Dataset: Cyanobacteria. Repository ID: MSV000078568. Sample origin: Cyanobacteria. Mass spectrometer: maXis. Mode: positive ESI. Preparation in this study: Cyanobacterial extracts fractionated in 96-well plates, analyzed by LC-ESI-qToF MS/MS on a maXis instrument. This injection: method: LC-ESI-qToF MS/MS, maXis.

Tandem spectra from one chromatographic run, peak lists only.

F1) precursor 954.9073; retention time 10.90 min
mz,intensity
226.9520,5
292.2021,4
362.9196,3
430.9123,4
438.5036,4
467.9642,3
517.3703,4
522.1798,4
522.5969,100
523.6001,49
523.6974,4
524.6069,11
525.6104,4
787.8663,3

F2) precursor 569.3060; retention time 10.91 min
mz,intensity
111.0390,23
158.9645,60
199.1688,28
226.9522,100
282.3294,23
315.1867,19
344.2547,18
362.9284,38
364.9367,18
430.9193,31
431.9253,19
436.7768,19
566.6203,34
567.3581,20

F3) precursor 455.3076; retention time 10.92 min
mz,intensity
144.1117,1
163.1434,1
172.2061,1
243.2435,2
251.9470,1
302.1400,1
316.1676,2
329.1694,1
452.2143,1
453.2222,2
453.2352,1
453.2936,2
453.7935,2
455.3138,100

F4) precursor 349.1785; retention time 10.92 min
mz,intensity
99.0419,5
107.9691,4
169.1097,5
179.1192,4
218.1732,5
231.1872,4
265.9634,4
301.2240,4
304.2956,4
341.2216,5
346.3199,5
347.1617,11
347.2595,5
349.1826,100

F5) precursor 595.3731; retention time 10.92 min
mz,intensity
150.1294,12
226.9479,18
243.1215,14
259.1208,12
294.9376,15
299.0717,12
324.8969,12
388.8790,12
458.8380,14
525.2852,23
525.3620,17
526.2912,15
593.3632,35
595.3776,100

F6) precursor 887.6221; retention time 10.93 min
mz,intensity
226.9523,25
315.1602,12
362.9263,18
363.1311,9
430.9144,11
441.2980,10
455.3157,100
456.3132,33
457.3178,13
522.5983,21
523.6153,9
527.2525,11
609.2734,10
885.5673,10

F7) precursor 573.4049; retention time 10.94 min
mz,intensity
223.1306,1
265.9603,1
371.1593,1
441.2915,1
447.2736,3
449.2964,1
569.3220,1
570.3221,1
570.4136,1
571.0408,1
571.3161,3
571.4254,1
571.8781,1
573.4135,100

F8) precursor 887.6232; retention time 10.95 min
mz,intensity
226.9581,6
329.1762,5
362.9215,7
369.1021,5
423.2605,6
455.3105,100
456.3175,36
471.2897,6
475.9227,6
522.5928,17
565.2677,5
609.2654,6
884.5502,8
885.5798,6

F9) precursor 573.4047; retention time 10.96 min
mz,intensity
150.1266,34
226.9541,40
231.1943,21
265.9649,24
291.1967,27
375.2158,21
398.9926,21
439.2455,21
447.2725,23
569.8693,23
570.3191,100
570.3824,23
571.3260,36
571.4259,69

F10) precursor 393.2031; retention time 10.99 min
mz,intensity
120.9920,45
141.1296,44
149.0235,100
185.0196,29
191.0891,27
226.9532,33
238.1329,28
305.1550,29
315.1613,35
323.8768,31
327.1443,29
371.2095,33
389.2025,38
391.2594,37

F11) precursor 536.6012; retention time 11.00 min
mz,intensity
182.0458,10
216.9237,10
226.9512,19
241.0996,12
245.1554,10
265.9700,12
336.9245,19
352.8942,10
453.7740,11
491.3300,18
533.9340,11
534.3940,13
534.4283,12
536.6087,100

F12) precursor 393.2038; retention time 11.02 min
mz,intensity
110.0702,5
149.0222,12
158.9614,4
168.0351,4
207.0889,5
212.0905,5
245.1081,5
251.1553,5
302.9958,5
310.2162,5
325.0591,6
327.1364,5
331.1731,5
393.2097,100

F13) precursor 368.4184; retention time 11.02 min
mz,intensity
133.0398,9
183.0591,7
201.0381,9
283.1091,6
283.3134,6
285.1454,6
300.9647,7
301.1763,6
324.3268,11
326.3449,6
331.3542,6
366.1569,6
366.3513,7
368.4238,100

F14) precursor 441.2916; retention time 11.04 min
mz,intensity
158.9663,5
172.1202,7
226.9466,8
243.2859,5
357.1531,7
371.1581,7
377.1177,6
419.2256,5
438.2421,8
438.2880,7
438.5040,100
439.2268,7
439.3800,5
439.5067,59

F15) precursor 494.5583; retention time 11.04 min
mz,intensity
116.0734,17
149.0595,27
226.9544,39
242.2790,20
270.3178,27
335.1433,20
362.9308,44
395.7503,19
450.3970,41
455.3130,100
456.3172,39
461.5070,17
491.8362,18
492.3037,20

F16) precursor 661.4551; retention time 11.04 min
mz,intensity
122.0976,44
215.1592,26
232.1115,31
259.2366,26
330.2392,26
349.1987,100
350.2054,28
406.2268,32
438.4961,25
458.0121,31
525.2886,27
626.4000,31
659.3926,35
659.4885,34

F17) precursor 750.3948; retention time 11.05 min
mz,intensity
226.9487,11
471.1057,10
561.3805,6
684.4410,6
693.3537,10
709.3815,100
710.3834,50
711.3810,58
712.3840,19
713.3904,6
746.5132,7
746.8405,17
747.8514,7
748.5359,12

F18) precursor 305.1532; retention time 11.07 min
mz,intensity
206.9796,27
214.9896,35
220.1620,19
229.7401,27
271.1917,22
289.1140,23
303.1001,21
303.1400,100
303.1843,29

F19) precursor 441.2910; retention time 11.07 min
mz,intensity
158.9636,6
173.1293,6
201.1235,6
214.2636,6
270.3272,6
275.1128,6
371.1610,11
397.3525,8
438.2495,13
438.5016,72
439.1693,6
439.2439,9
439.5054,61
441.2971,100

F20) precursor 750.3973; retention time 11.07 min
mz,intensity
158.9636,9
226.9525,8
561.3759,9
709.3791,100
710.3818,50
711.3801,63
712.3798,21
746.8384,7
746.8644,8
747.5024,12
747.5477,14
747.8479,12
748.5403,9
750.3918,7

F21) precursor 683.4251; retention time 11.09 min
mz,intensity
180.1112,12
213.1083,12
311.2956,14
535.2719,68
536.2700,20
537.2712,14
575.3089,13
612.9180,13
621.4833,15
681.3474,15
681.4111,19
681.4755,16
681.5327,12
683.4318,100

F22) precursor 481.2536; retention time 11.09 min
mz,intensity
133.0806,28
137.1264,31
233.2248,27
272.1294,26
411.7317,28
413.2568,54
424.4562,27
441.3027,100
442.2989,71
445.4356,28
476.3821,31
478.2692,31
478.3301,43
478.3832,35

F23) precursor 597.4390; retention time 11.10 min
mz,intensity
150.1316,9
158.9667,18
177.1348,10
226.9491,14
359.1216,10
362.9258,20
469.2419,9
563.8339,9
578.5930,11
594.6457,14
595.3805,100
595.4470,22
595.4929,10
597.4453,47

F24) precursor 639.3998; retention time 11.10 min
mz,intensity
136.1135,10
181.0526,9
243.1451,10
354.1456,10
362.9144,9
385.2839,10
393.2626,10
514.2585,11
569.3134,14
636.3649,13
636.4437,13
637.4467,29
637.5232,12
639.4043,100

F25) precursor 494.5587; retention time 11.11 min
mz,intensity
156.9825,4
158.9642,5
226.9520,12
270.2780,4
288.9157,4
289.1444,3
303.6988,3
362.9258,8
363.7913,3
421.2525,3
430.9227,5
455.3201,13
492.7980,4
494.5658,100

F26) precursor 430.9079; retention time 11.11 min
mz,intensity
149.0229,8
150.0270,6
153.0551,6
158.9640,13
226.9527,100
228.9555,7
290.9272,6
294.9875,7
298.0650,7
428.2424,7
428.4557,13
428.7235,6
429.1727,7
429.3177,31

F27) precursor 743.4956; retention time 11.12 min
mz,intensity
226.9552,73
249.1874,37
265.9623,48
401.9380,37
430.9179,39
455.3320,35
519.2449,48
535.2766,37
559.2766,64
619.2892,43
657.4598,37
689.3635,41
739.5027,39
741.4048,100

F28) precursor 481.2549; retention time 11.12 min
mz,intensity
109.1074,20
132.9844,17
133.1015,19
265.1624,17
275.1586,17
277.1794,18
371.1696,19
375.0445,19
438.4090,17
441.3030,100
442.2972,23
478.1655,18
478.3222,21
479.3268,18

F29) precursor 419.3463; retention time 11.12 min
mz,intensity
107.0838,9
127.1448,9
149.0245,16
150.0294,10
153.0539,39
178.1298,10
226.9467,10
284.2112,8
294.1131,9
387.2011,8
416.3936,11
417.1349,14
417.2492,10
419.3500,100

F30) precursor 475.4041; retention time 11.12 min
mz,intensity
140.0034,30
141.1620,33
172.1170,35
251.0433,58
338.9169,31
363.1646,50
409.1036,32
419.2340,48
441.7686,34
472.2437,30
472.3762,48
473.1044,100
473.3286,73
473.3454,85

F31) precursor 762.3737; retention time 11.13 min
mz,intensity
549.2833,35
559.2717,87
560.2741,29
587.2639,39
619.2886,100
620.2896,41
630.3408,45
633.3110,27
635.3226,28
689.3539,35
690.3578,29
703.3692,28
704.3781,26
759.5243,25

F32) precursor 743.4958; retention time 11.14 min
mz,intensity
158.9616,8
184.0943,4
226.9511,7
395.2906,4
535.2628,6
549.2935,7
559.2738,7
587.2651,5
605.9035,6
619.2794,9
630.3317,6
658.4768,7
741.5166,5
743.5047,100

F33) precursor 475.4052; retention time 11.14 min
mz,intensity
135.0050,92
174.1115,53
264.2656,59
270.9760,72
288.0322,63
307.1107,75
413.8067,43
419.2324,94
431.3390,76
432.3502,41
473.1049,42
473.1938,50
473.2848,55
473.3469,100

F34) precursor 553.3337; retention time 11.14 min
mz,intensity
136.1101,11
254.2837,18
282.3188,10
298.3538,13
441.2208,15
481.2910,10
497.2814,100
498.2855,25
550.3756,11
550.6278,31
551.3569,74
551.4496,9
551.6319,21
551.8188,12

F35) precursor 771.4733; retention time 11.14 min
mz,intensity
122.0949,37
147.1185,9
158.9642,23
226.9528,35
362.9289,11
430.9153,12
498.9031,19
566.8868,19
634.8708,14
767.3997,10
769.4969,16
769.5621,9
769.6100,10
771.4826,100

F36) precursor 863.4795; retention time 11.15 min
mz,intensity
200.9485,18
226.9486,24
441.2983,18
442.2987,14
522.5955,14
535.2632,13
567.2944,100
569.3125,17
611.2877,41
612.2888,37
859.5348,28
860.5399,35
861.5509,25
861.6685,15

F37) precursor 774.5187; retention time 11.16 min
mz,intensity
107.0715,9
119.0140,9
122.0968,100
123.0958,24
125.1065,16
129.9880,10
226.9496,40
485.2498,9
521.1099,10
566.8792,12
633.3206,18
771.4858,48
771.5648,10
772.4905,31

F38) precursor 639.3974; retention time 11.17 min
mz,intensity
201.0837,7
226.9525,11
255.2301,11
323.2594,8
521.7371,8
562.2948,10
569.1205,9
569.3052,10
569.3209,9
621.5265,8
637.2929,10
637.3486,11
637.4427,8
639.4059,100

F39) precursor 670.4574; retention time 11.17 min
mz,intensity
119.0847,76
120.0934,18
226.9517,60
283.2723,20
310.2888,18
357.2010,19
499.3431,20
523.3566,19
653.4417,90
654.4453,82
667.4070,46
667.5391,24
668.4063,19
670.4631,100

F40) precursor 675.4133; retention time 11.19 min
mz,intensity
119.0869,2
200.9543,2
226.9497,3
265.9637,2
401.9382,3
419.1817,2
654.4391,3
672.2634,2
672.4867,2
672.5729,2
672.9384,3
673.2969,4
673.4640,4
675.4234,100

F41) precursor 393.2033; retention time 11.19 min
mz,intensity
149.0257,99
150.1271,60
158.9628,100
226.9506,89
227.9489,56
323.1311,48
329.1223,47
353.3192,53
354.2326,64
373.2009,49
390.2673,49
391.1861,100
391.2215,53
391.2870,53

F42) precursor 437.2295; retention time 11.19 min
mz,intensity
144.1023,65
158.9626,64
167.1023,64
173.0404,70
177.1087,62
184.8880,100
193.0855,74
226.9464,59
235.1258,61
284.8124,65
371.1637,91
394.1086,61
395.3779,73
434.3546,71

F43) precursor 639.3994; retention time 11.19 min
mz,intensity
125.0620,8
226.9546,16
261.1368,11
311.2940,9
405.2167,9
437.2523,11
494.2264,8
521.5743,9
571.3198,10
608.8614,8
636.3198,9
637.3795,23
637.4405,20
639.4052,100

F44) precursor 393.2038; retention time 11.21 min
mz,intensity
111.0851,31
149.0205,35
158.9634,24
167.0356,22
222.1068,20
226.9540,100
230.1690,26
273.9192,21
303.1897,22
327.2335,23
390.2634,42
391.1778,27
391.2381,22
391.2770,25

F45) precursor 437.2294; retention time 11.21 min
mz,intensity
138.1004,43
157.1299,44
226.9556,39
301.9746,44
302.0541,41
340.1754,42
368.9574,41
371.1638,77
395.3378,58
415.9274,44
434.1436,47
434.2896,100
435.2273,72
435.2823,44

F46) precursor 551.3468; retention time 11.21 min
mz,intensity
231.1362,46
254.2854,69
282.3140,87
287.2090,41
298.3351,40
315.1817,44
467.1507,40
481.2610,100
482.2627,51
491.2141,41
508.5416,42
509.4606,40
549.3613,99
549.4374,48

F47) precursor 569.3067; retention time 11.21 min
mz,intensity
158.9672,13
187.0333,13
226.9529,50
266.9808,12
282.3211,22
294.9373,12
362.9275,60
430.9151,30
489.4425,13
520.5917,12
523.4279,20
566.6172,14
567.3088,16
569.3132,100

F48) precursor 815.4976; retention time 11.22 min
mz,intensity
63.0782,58
226.9530,100
261.1885,56
284.3359,53
299.1833,54
433.1780,60
447.9080,70
505.2334,66
523.6058,65
540.3254,62
697.5118,65
773.6191,53
786.0146,54
813.5537,65

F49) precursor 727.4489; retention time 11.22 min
mz,intensity
226.9547,8
301.1831,8
306.3026,8
371.1396,8
507.2885,9
534.2592,11
535.2692,43
536.2716,36
670.5818,8
685.4310,11
686.4434,10
724.2380,12
725.4085,20
727.4593,100

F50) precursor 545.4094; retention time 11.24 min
mz,intensity
117.0723,47
145.0641,48
149.0656,55
191.1402,44
250.1023,44
268.9642,48
269.2058,48
270.8344,48
275.1254,47
481.2627,100
499.8206,45
502.4905,66
543.4000,53
543.4606,97

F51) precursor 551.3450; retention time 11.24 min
mz,intensity
128.1431,59
171.0952,62
215.0916,76
229.1219,60
254.1494,71
282.3199,87
298.3434,69
464.5164,80
466.2509,61
482.2586,79
518.2881,62
519.3283,61
548.4107,100
549.3737,87

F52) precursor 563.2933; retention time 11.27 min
mz,intensity
158.9646,7
287.1375,29
362.9240,14
430.9124,10
433.1961,7
447.2148,9
461.2332,9
535.2693,8
536.2776,7
536.3121,7
561.2718,7
561.3372,17
561.3971,15
563.3005,100

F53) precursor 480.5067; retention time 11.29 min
mz,intensity
228.2358,50
256.2643,81
302.9370,25
307.3311,27
369.3973,26
413.2248,27
441.2960,100
442.3032,39
443.3397,29
457.5312,33
461.2765,25
465.1614,25
477.4401,44
478.2237,29

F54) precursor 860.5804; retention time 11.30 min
mz,intensity
226.9523,8
278.1384,12
392.2023,18
425.3850,7
441.2978,20
466.2437,8
505.2852,14
506.2883,10
567.2958,14
632.3909,100
633.3921,49
634.3954,15
856.6000,10
858.5952,9

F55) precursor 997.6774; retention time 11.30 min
mz,intensity
195.1070,22
226.9529,27
299.2006,18
430.9272,33
522.5977,100
523.6011,24
579.4764,18
591.2490,19
685.4685,72
686.4631,71
994.5217,22
994.7477,21
995.5721,20
996.0461,20

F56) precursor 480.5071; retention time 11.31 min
mz,intensity
105.0771,5
133.0902,6
228.1292,5
228.2328,8
229.2338,5
256.2660,11
257.2691,6
261.1497,5
288.9219,5
321.2842,5
329.2487,5
441.2950,24
442.2996,5
480.5143,100

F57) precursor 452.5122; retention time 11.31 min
mz,intensity
213.0798,9
228.2759,8
242.2852,8
312.1432,7
315.1708,8
351.1977,9
385.2263,8
413.2675,7
449.2082,7
449.2903,7
449.3528,7
449.7862,9
450.3816,7
452.5167,100

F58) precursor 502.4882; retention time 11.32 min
mz,intensity
225.0712,19
226.9512,27
239.1620,11
301.1242,11
321.8695,24
362.9532,11
431.9110,14
434.2864,12
437.2379,25
465.3411,13
466.8277,13
485.3209,11
500.5236,25
502.4949,100

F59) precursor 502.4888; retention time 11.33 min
mz,intensity
158.9589,6
175.0192,5
226.9504,16
228.9556,5
265.9625,8
320.8623,10
363.9305,7
388.8421,6
433.2344,7
437.2311,15
459.2159,6
500.4060,6
500.5156,22
502.4946,100

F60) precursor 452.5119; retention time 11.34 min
mz,intensity
109.0987,7
149.0262,10
216.9367,10
228.2659,9
329.1678,13
349.1888,8
365.1350,8
382.2900,8
385.1766,9
387.0118,9
409.2351,8
449.3159,8
450.2444,9
452.5148,100
